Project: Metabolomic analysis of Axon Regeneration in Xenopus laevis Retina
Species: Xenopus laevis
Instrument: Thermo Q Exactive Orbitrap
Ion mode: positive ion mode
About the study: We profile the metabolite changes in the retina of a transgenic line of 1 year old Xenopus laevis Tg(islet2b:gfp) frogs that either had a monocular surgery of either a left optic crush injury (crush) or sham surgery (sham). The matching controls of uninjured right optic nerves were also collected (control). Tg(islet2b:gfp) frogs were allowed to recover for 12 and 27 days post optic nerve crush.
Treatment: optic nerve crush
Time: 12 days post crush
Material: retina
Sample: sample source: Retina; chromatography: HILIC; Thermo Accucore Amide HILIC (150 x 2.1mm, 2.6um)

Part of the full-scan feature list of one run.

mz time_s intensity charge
118.1228 884 6.1e5 -
268.2114 884 5.8e5 1
336.2739 884 5.7e5 1
284.2063 884 4.9e5 1
114.1279 884 4.6e5 1
350.1663 884 4.3e5 1
100.1124 884 4.0e5 -
127.1230 884 3.9e5 -
337.1459 884 3.6e5 -
557.1787 884 3.6e5 1
250.2009 884 3.6e5 -
354.2844 884 3.4e5 1
212.1490 884 3.4e5 -
256.1750 884 3.4e5 1
215.1252 884 3.2e5 -
328.2324 884 3.2e5 1
195.1226 884 3.0e5 -
322.1351 884 2.9e5 1
278.0668 884 2.8e5 -
387.0865 884 2.7e5 -
375.1614 884 2.7e5 1
277.0773 884 2.6e5 -
222.1697 884 2.6e5 -
602.2363 884 2.3e5 1
112.0952 884 2.0e5 -
155.1541 884 1.9e5 -
495.0898 884 1.9e5 1
141.1021 884 1.9e5 -
296.2944 884 1.9e5 -
350.3259 884 1.9e5 1
630.2680 884 1.8e5 1
278.2323 884 1.8e5 -
81.0453 884 1.8e5 -
444.3312 884 1.8e5 -
183.1621 884 1.8e5 -
380.2131 884 1.7e5 -
123.0792 884 1.7e5 -
173.0784 884 1.7e5 -
217.0775 884 1.6e5 -
405.0527 884 1.6e5 -
118.0864 884 1.5e5 -
294.2271 884 1.5e5 -
408.2444 884 1.5e5 1
254.1958 884 1.4e5 -
378.1975 884 1.4e5 1
291.2160 884 1.4e5 -
158.1538 884 1.4e5 -
511.0848 884 1.4e5 1
290.1665 884 1.3e5 -
364.3415 884 1.3e5 -
472.3626 884 1.3e5 -
416.2847 884 1.3e5 -
336.3102 884 1.3e5 -
174.1851 884 1.3e5 -
205.1909 884 1.3e5 -
309.2265 884 1.2e5 -
178.1225 884 1.2e5 -
183.1935 884 1.2e5 -
282.2271 884 1.2e5 -
239.1485 884 1.2e5 -
417.2083 884 1.2e5 1
338.1662 884 1.2e5 -
129.1387 884 1.1e5 -
392.2131 884 1.1e5 -
322.2947 884 1.1e5 -
133.1053 884 1.1e5 -
295.0879 884 1.0e5 -
266.1958 884 9.3e4 -
90.0918 884 9.0e4 -
327.2564 884 8.9e4 -
270.3150 884 8.9e4 -
181.1697 884 8.9e4 -
348.3257 884 8.7e4 -
169.1334 884 8.5e4 -
262.1351 884 8.4e4 -
314.3050 884 8.4e4 -
378.3573 884 8.3e4 -
355.1240 884 8.2e4 -
366.1977 884 8.2e4 -
428.3365 884 8.1e4 -
281.0791 884 7.8e4 -
224.1853 884 7.6e4 -
108.0811 884 7.6e4 -
197.1647 884 7.5e4 -
368.1769 884 7.3e4 -
252.1803 884 7.2e4 -
404.1961 884 7.2e4 -
252.2166 884 7.1e4 -
155.1445 892 9.7e5 -
139.1229 892 8.7e5 1
304.2997 892 8.7e5 1
217.1047 892 8.4e5 1
118.1229 892 8.2e5 1
282.3154 892 7.6e5 1
256.2997 892 7.2e5 1
141.1386 892 7.1e5 1
391.1928 892 6.9e5 1
331.2087 892 6.9e5 1
251.1852 892 6.5e5 1
97.0765 892 6.2e5 1
167.1543 892 5.9e5 -
127.1231 892 5.7e5 -
215.1254 892 5.2e5 -
193.1336 892 5.0e5 1
116.1073 892 4.9e5 -
160.1333 892 4.9e5 -
360.3620 892 4.7e5 1
150.1278 892 4.5e5 -
119.1182 892 4.4e5 -
153.1386 892 4.3e5 -
313.1983 892 4.2e5 1
300.3260 892 4.1e5 -
336.2741 892 4.0e5 1
371.0920 892 3.9e5 1
87.1003 892 3.9e5 -
100.1125 892 3.7e5 -
305.1568 892 3.6e5 1
261.1308 892 3.4e5 1
278.0670 892 3.2e5 2
387.0868 892 3.0e5 1
118.0866 892 3.0e5 -
145.9856 892 2.9e5 -
301.0752 892 2.8e5 -
173.0785 892 2.6e5 -
337.1460 892 2.6e5 1
296.2947 892 2.5e5 -
195.1227 892 2.4e5 -
328.2325 892 2.4e5 -
141.1022 892 2.2e5 -
136.1122 892 2.1e5 -
277.0776 892 2.1e5 -
342.3364 892 2.0e5 -
188.1645 892 2.0e5 -
346.3101 892 2.0e5 1
226.9515 892 1.8e5 -
495.0900 892 1.8e5 -
155.1542 892 1.8e5 -
183.1623 892 1.7e5 -
641.3657 892 1.7e5 -
205.1910 892 1.7e5 -
365.1571 892 1.7e5 -
202.1801 892 1.6e5 -
405.0528 892 1.6e5 1
174.1489 892 1.6e5 -
271.1514 892 1.6e5 -
597.3395 892 1.6e5 1
129.1388 892 1.5e5 -
233.0786 892 1.5e5 -
321.1309 892 1.5e5 -
169.1601 892 1.5e5 -
409.1831 892 1.5e5 -
144.1383 892 1.5e5 -
309.2268 892 1.4e5 -
193.1813 892 1.4e5 -
553.3133 892 1.4e5 -
122.0967 892 1.4e5 -
217.0776 892 1.4e5 -
255.1565 892 1.3e5 -
174.1852 892 1.3e5 -
408.2446 892 1.2e5 -
479.0952 892 1.2e5 -
312.2895 892 1.1e5 -
120.0810 892 1.1e5 -
108.0812 892 1.1e5 -
453.2093 892 1.1e5 -
158.1539 892 1.1e5 -
270.2790 892 1.1e5 -
290.1665 892 1.0e5 -
685.3919 892 1.0e5 1
330.3153 892 1.0e5 -
289.1410 892 9.8e4 -
114.1046 892 9.6e4 -
169.1336 892 9.4e4 -
729.4182 892 9.4e4 -
109.0764 892 9.4e4 -
318.2789 892 9.4e4 -
254.2841 892 9.4e4 -
340.3208 892 9.3e4 -
318.2920 892 9.3e4 -
164.1434 892 9.2e4 -
348.3258 892 9.2e4 -
116.1437 892 9.1e4 -
117.1026 892 9.0e4 -
178.1226 892 9.0e4 -
294.2272 892 8.9e4 -
259.1515 892 8.9e4 -
158.1176 892 8.8e4 -
140.0683 892 8.8e4 -
314.3051 892 8.8e4 -
202.1437 892 8.6e4 -
143.1180 892 8.6e4 -
105.9540 892 8.6e4 -
425.2870 892 8.6e4 -
302.2841 892 8.5e4 -
368.3522 892 8.4e4 -
347.1829 892 8.4e4 -
239.1487 892 8.3e4 -
130.1227 892 8.2e4 -
317.0490 892 8.0e4 -
233.1746 892 7.9e4 -
